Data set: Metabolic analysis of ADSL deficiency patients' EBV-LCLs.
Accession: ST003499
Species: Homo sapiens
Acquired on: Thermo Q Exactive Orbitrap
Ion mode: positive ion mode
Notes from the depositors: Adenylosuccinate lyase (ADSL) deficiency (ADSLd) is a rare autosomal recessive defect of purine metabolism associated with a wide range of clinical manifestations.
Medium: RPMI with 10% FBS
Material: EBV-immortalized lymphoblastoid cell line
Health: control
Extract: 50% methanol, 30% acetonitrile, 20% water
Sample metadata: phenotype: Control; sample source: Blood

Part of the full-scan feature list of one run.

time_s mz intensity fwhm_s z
907 280.164 9.1e4 139 -
909 139.050 1.4e5 33 -
910 158.173 1.6e5 78 -
910 167.107 1.3e5 334 -
910 181.122 1.1e5 272 -
911 709.648 2.6e5 14 -
911 212.106 1.7e5 24 -
911 118.089 1.4e5 9 -
911 226.068 1.3e5 122 -
913 318.264 8.6e4 120 -
916 712.220 1.2e5 30 -
922 168.066 8.6e4 123 -
923 130.086 1.0e6 15 1
923 358.200 2.4e5 12 -
924 155.082 1.0e5 210 -
925 250.051 7.4e5 61 1
925 128.071 3.3e5 395 -
925 445.165 1.1e5 42 -
932 212.127 1.2e5 59 -
932 348.990 8.5e4 117 -
933 146.092 1.4e5 31 -
933 173.081 1.3e5 157 -
933 225.148 8.7e4 133 -
937 98.984 4.0e5 11 -
938 115.075 9.1e4 152 -
941 827.754 1.4e5 19 -
941 175.138 1.3e5 15 -
942 139.050 1.4e5 24 -
942 128.082 1.0e5 153 -
943 98.984 3.8e5 10 -
943 155.107 8.9e4 237 -
943 372.186 8.7e4 210 -
945 252.163 2.1e5 10 -
945 70.065 1.1e5 15 -
945 621.067 9.2e4 18 -
945 242.158 8.8e4 192 -
946 197.101 4.9e5 15 -
946 175.107 2.1e5 11 -
946 114.103 1.1e5 5 -
946 292.198 1.1e5 15 -
946 315.158 8.9e4 14 -
947 130.098 7.6e5 19 -
947 146.165 5.5e5 250 -
947 368.196 4.0e5 11 -
947 160.181 2.0e5 255 -
947 219.083 2.0e5 15 -
948 349.231 3.5e5 10 1
948 127.098 3.1e5 18 -
948 157.108 1.1e5 32 -
948 124.041 9.6e4 112 -
948 113.071 9.4e4 273 -
950 158.092 6.2e5 18 -
950 165.068 9.1e4 218 -
951 175.113 8.5e5 11 -
951 175.132 2.2e5 13 -
951 212.106 1.9e5 126 -
951 175.104 1.8e5 11 -
951 70.064 1.4e5 13 -
951 388.202 1.2e5 13 -
951 408.368 8.8e4 110 -
952 828.423 2.5e5 9 -
952 175.057 2.0e5 6 -
952 145.108 1.8e5 19 -
952 621.694 1.8e5 10 -
953 175.125 5.3e5 17 -
953 476.307 1.7e5 309 -
953 257.933 1.3e5 11 -
953 212.126 1.0e5 9 -
953 115.087 8.7e4 107 -
955 175.097 3.4e5 14 -
955 175.144 2.1e5 6 -
955 156.102 1.4e5 296 -
955 154.086 1.2e5 30 -
955 712.364 8.9e4 13 -
955 182.081 8.6e4 122 -
956 212.087 1.9e5 116 -
956 191.128 8.6e4 128 -
959 112.087 2.6e5 247 -
964 139.050 1.3e5 6 -
964 220.118 9.2e4 117 -
965 189.135 7.3e5 14 1
966 146.081 2.5e5 393 -
966 151.033 1.3e5 215 -
966 358.050 1.2e5 274 -
970 112.120 9.9e4 133 -
971 241.155 5.5e5 395 -
971 98.984 3.9e5 23 -
971 710.507 1.4e5 56 -
971 212.063 1.2e5 28 -
973 164.067 7.3e5 268 -
973 212.085 2.0e5 135 -
973 174.076 1.1e5 123 -
973 140.071 1.0e5 50 -
974 223.097 9.7e4 235 -
974 125.038 9.7e4 248 -
976 168.123 1.2e5 352 -
978 337.899 1.6e5 14 -
978 318.264 1.0e5 112 -
980 98.984 4.0e5 9 -
980 621.570 1.3e5 14 -
981 332.185 2.0e5 390 -
984 162.984 1.4e5 128 -
985 88.076 9.5e5 120 -
985 111.044 1.5e5 319 -
987 212.128 1.6e5 15 -
987 193.095 1.4e5 102 -
987 134.081 1.4e5 336 -
988 226.069 1.4e5 122 -
990 180.044 7.6e5 299 -
993 621.194 1.9e5 14 -
993 215.023 1.2e5 137 -
993 153.091 9.2e4 128 -
993 267.159 9.0e4 115 -
994 98.984 4.1e5 5 -
994 256.166 2.4e5 334 -
999 166.065 1.2e5 199 -
1002 177.055 1.2e5 301 -
1004 98.984 3.9e5 18 -
1006 240.142 3.5e5 396 -
1006 197.117 1.4e5 327 -
1007 157.029 1.9e5 250 -
1008 101.060 1.3e5 336 -
1008 104.082 9.8e4 23 -
1009 114.055 1.5e5 329 -
1009 174.113 1.4e5 332 -
1012 149.023 3.7e5 400 -
1012 405.200 2.2e5 126 -
1012 118.089 1.3e5 9 -
1013 123.040 6.7e5 264 -
1013 140.070 1.1e5 15 -
1013 172.133 9.8e4 284 -
1013 264.159 8.5e4 120 -
1014 210.170 1.0e5 128 -
1016 97.991 6.6e5 294 -
1016 98.984 3.9e5 9 -
1016 169.097 1.1e5 151 -
1021 228.084 1.2e5 114 -
1021 828.590 1.0e5 8 -
1025 98.984 3.4e5 4 -
1031 167.082 1.1e5 32 -
1031 280.164 9.0e4 140 -
1032 98.984 3.8e5 11 -
1035 212.103 1.6e5 79 -
1036 140.071 9.4e4 48 -
1036 244.079 8.9e4 114 -
1037 348.029 1.4e5 253 -
1040 621.444 1.4e5 29 -
1041 250.051 6.2e5 108 -
1041 432.280 2.2e5 399 -
1041 236.113 1.3e5 312 -
1042 329.013 1.3e5 20 -
1044 828.590 8.7e4 15 -
1045 98.984 3.6e5 11 -
1045 174.992 1.2e5 321 -
1048 141.051 1.8e5 223 -
1050 167.080 1.1e5 37 -
1050 275.258 9.0e4 247 -
1054 106.086 1.3e5 328 -
1054 218.110 1.3e5 247 -
1055 98.984 4.0e5 8 -
1055 143.040 2.0e5 128 -
1057 266.897 1.1e5 66 -
1062 98.984 3.6e5 5 -
1062 306.254 9.0e4 130 -
1063 329.013 1.2e5 10 -
1063 167.082 9.2e4 15 -
1064 709.648 8.6e4 15 -
1067 130.967 8.9e4 127 -
1067 122.006 8.6e4 95 -
1068 98.984 4.1e5 19 -
1072 137.984 3.6e5 81 -
1077 350.987 2.4e5 26 -
1077 229.141 1.9e5 26 -
1078 186.944 2.3e5 27 -
1078 140.068 2.1e5 29 -
1078 256.059 2.0e5 19 -
1078 201.110 9.2e4 29 -
1079 239.089 4.3e5 29 -
1079 348.990 2.9e5 29 -
1079 173.078 2.6e5 29 -
1079 226.936 1.9e5 21 -
1079 152.948 1.7e5 23 -
1079 168.937 1.7e5 9 -
1079 253.059 1.3e5 16 -
1079 120.972 1.2e5 15 -
1079 213.109 1.2e5 11 -
1080 215.125 5.5e5 33 -
1080 268.893 4.6e5 23 -
1080 234.928 1.6e5 15 -
1080 204.922 1.5e5 19 -
1080 296.052 1.2e5 15 -
1080 488.869 9.1e4 11 -
1080 257.136 8.5e4 38 -
1082 309.203 1.1e6 28 1
1082 128.945 4.5e5 10 -
1082 162.929 3.2e5 28 -
1082 226.904 2.2e5 19 -
1082 166.975 2.1e5 16 -
1082 358.880 1.1e5 16 -
1082 349.183 1.0e5 14 -
1083 128.939 7.0e5 11 -
1083 128.970 5.5e5 6 -
1083 203.956 2.9e5 33 -
1083 276.914 2.8e5 14 -
1083 128.935 2.2e5 8 -
1083 180.964 1.4e5 25 -
1083 242.914 1.4e5 20 -
1083 261.131 1.4e5 29 -
1083 234.880 1.0e5 8 -
1083 168.923 1.0e5 15 -
1083 447.850 9.9e4 11 -
1083 414.849 9.7e4 24 -
1084 202.922 8.3e5 24 -
1084 778.830 7.9e5 11 -
1084 128.968 7.7e5 13 -
1084 676.811 5.6e5 10 -
1084 128.947 5.2e5 23 -
1084 884.794 4.6e5 11 -
1084 128.936 3.7e5 15 -
1084 698.792 3.5e5 11 -
1084 186.957 3.2e5 16 -
1084 308.886 3.1e5 20 -
1084 636.793 3.0e5 13 -
1084 862.813 2.8e5 10 -
1084 186.912 2.8e5 19 -
1084 292.908 1.8e5 19 -
1084 782.774 1.7e5 10 -
1084 747.830 1.7e5 10 -
1084 842.803 1.6e5 9 -
1084 621.855 1.4e5 8 -
1084 236.933 1.3e5 9 -
1084 142.967 1.3e5 14 -
1084 253.962 1.3e5 11 -
1084 302.905 1.3e5 11 -
1084 705.839 1.3e5 6 -
1084 674.838 1.2e5 10 -
1084 168.967 1.2e5 10 -
1084 789.820 1.1e5 8 -
1084 484.895 8.9e4 13 -
1086 654.829 1.0e6 11 -
1086 800.812 9.4e5 10 1
1086 486.838 8.3e5 11 -
1086 212.033 8.2e5 16 -
1086 592.829 6.2e5 11 -
1086 147.998 5.5e5 19 -
1086 738.811 5.2e5 13 1
1086 530.829 4.8e5 13 -
1086 354.895 3.9e5 11 -
1086 185.115 3.7e5 18 -
1086 157.084 3.4e5 19 -
1086 822.793 3.3e5 13 -
1086 398.885 2.3e5 14 -
1086 592.802 2.2e5 10 -
1086 769.810 2.1e5 6 -
1086 758.820 1.8e5 8 -
1086 190.954 1.6e5 9 -
1086 305.157 1.5e5 23 -
1086 804.756 1.4e5 8 -
1086 352.984 1.2e5 33 -
1086 643.837 1.1e5 8 -
1087 508.847 9.7e5 11 -
1087 552.810 7.5e5 13 -
1087 104.008 4.7e5 15 -
1087 420.867 3.2e5 13 -
1087 102.974 2.6e5 14 -
1087 760.792 1.6e5 10 -
1087 685.828 1.4e5 8 -
1087 171.099 1.3e5 15 -
1087 252.025 1.2e5 14 -
1087 206.943 1.0e5 8 -
1088 169.980 9.2e5 18 -
1088 314.903 9.1e5 13 -
1088 209.973 5.1e5 16 -
1088 614.810 3.7e5 11 -
1088 136.950 2.9e5 30 -
1088 658.774 2.1e5 10 -
1088 374.857 1.7e5 16 -
1088 720.775 1.6e5 9 -
1088 811.802 1.2e5 19 -
1088 234.898 1.0e5 14 -
1088 466.887 9.4e4 13 -
1089 502.839 4.2e5 9 -
1089 128.914 3.9e5 10 -
1089 128.943 3.1e5 14 -
1089 140.972 2.7e5 29 -
1089 393.209 1.5e5 8 -
1089 502.813 1.3e5 10 -
1089 754.784 1.2e5 8 -
1089 352.876 9.3e4 9 -
1091 648.821 3.7e5 9 -
1091 273.167 2.9e5 38 -
1091 462.820 2.8e5 10 -
1091 586.821 2.3e5 10 -
1091 710.821 2.1e5 10 -
1091 732.802 2.1e5 11 -
1091 816.785 1.7e5 8 -
1091 524.821 1.5e5 9 -
1091 227.125 1.4e5 21 -
1091 568.784 1.2e5 10 -
1091 630.784 1.1e5 8 -
1091 199.094 1.0e5 11 -
1091 374.867 9.8e4 6 -
1091 544.857 9.8e4 6 -
1092 356.856 9.6e5 10 -
1092 480.857 6.0e5 10 -
1092 396.848 5.8e5 10 -
1092 440.839 3.1e5 10 -
1092 292.882 1.8e5 11 -
1092 84.911 1.7e5 15 -
1092 96.957 1.4e5 13 -
1092 692.784 1.1e5 9 -
1092 794.802 8.7e4 8 -
1093 268.902 9.8e5 11 -
1093 396.875 9.4e5 10 -
1093 542.857 7.2e5 10 -
1093 418.857 7.1e5 10 -
1093 564.839 4.9e5 9 -
1093 374.893 2.8e5 10 -
1093 458.875 2.7e5 9 -
1093 626.839 2.5e5 11 -
1093 228.007 2.3e5 11 -
1093 670.803 1.9e5 10 -
1093 330.876 1.4e5 10 -
1093 314.890 1.1e5 11 -
1093 398.873 9.7e4 16 -
1094 224.912 8.2e5 10 -
1094 228.910 7.6e5 11 -
1094 518.812 1.4e5 8 -
1094 478.794 8.6e4 6 -
1096 372.830 3.1e5 9 -
1096 558.831 3.0e5 9 -
1096 496.831 2.1e5 8 -
1096 434.830 2.1e5 8 -
1096 580.813 2.0e5 8 -
1096 412.823 1.7e5 9 -
1096 308.856 1.5e5 8 -
1096 284.867 1.3e5 9 -
1096 664.795 1.2e5 8 -
1096 456.813 1.2e5 6 -
1097 306.858 8.9e5 9 -
1097 350.848 7.4e5 9 -
1097 122.946 4.6e5 15 -
1097 412.848 4.1e5 8 -
1097 218.896 2.9e5 11 -
1097 180.904 1.6e5 11 -
1097 390.866 1.4e5 9 -
1097 474.849 1.3e5 8 -
1097 352.846 9.8e4 6 -
1098 328.866 7.4e5 10 -
1098 284.876 3.7e5 9 -
1098 268.864 3.6e5 10 -
1098 80.954 3.2e5 19 -
1098 388.804 1.7e5 8 -
1098 178.903 1.7e5 23 -
1098 240.886 1.7e5 8 -
1098 512.805 1.4e5 8 -
1098 450.804 1.3e5 6 -
1098 596.787 1.3e5 6 -
1099 202.892 5.8e5 11 -
1099 244.884 4.9e5 11 -
1099 322.832 4.2e5 10 -
1099 366.822 4.0e5 9 -
1099 428.822 2.6e5 10 -
1099 574.805 2.1e5 9 -
1099 306.884 1.8e5 11 -
1099 219.930 1.2e5 19 -
1099 330.864 1.0e5 8 -
1099 324.830 9.8e4 9 -
1099 368.820 9.2e4 8 -
1099 612.760 9.0e4 9 -
1101 104.071 1.0e6 13 -
1101 344.840 5.9e5 11 -
1101 590.779 1.9e5 13 -
1101 406.840 1.4e5 9 -
1101 346.838 1.3e5 11 -
1101 368.958 1.2e5 24 -
1101 300.850 1.1e5 11 -
1101 490.823 1.0e5 9 -
1101 446.795 9.3e4 9 -
1101 300.841 9.0e4 15 -
1102 284.838 3.7e5 11 -
1102 338.806 2.6e5 10 -
1102 164.898 1.2e5 11 -
1102 528.779 1.0e5 8 -
1102 506.797 9.9e4 11 -
1102 365.157 9.3e4 14 -
1102 404.777 9.1e4 9 -
1103 260.858 8.5e5 11 -
1103 218.866 4.7e5 11 -
1103 79.990 2.9e5 19 -
1103 444.796 2.7e5 11 -
1103 262.856 2.1e5 11 -
1103 438.788 1.2e5 8 -
1103 196.878 1.2e5 16 -
1103 828.422 1.1e5 52 -
1103 522.771 9.3e4 10 -
1103 140.918 8.8e4 10 -
1105 325.178 8.5e5 23 1
1105 276.832 5.7e5 9 -
1105 360.814 5.5e5 10 -
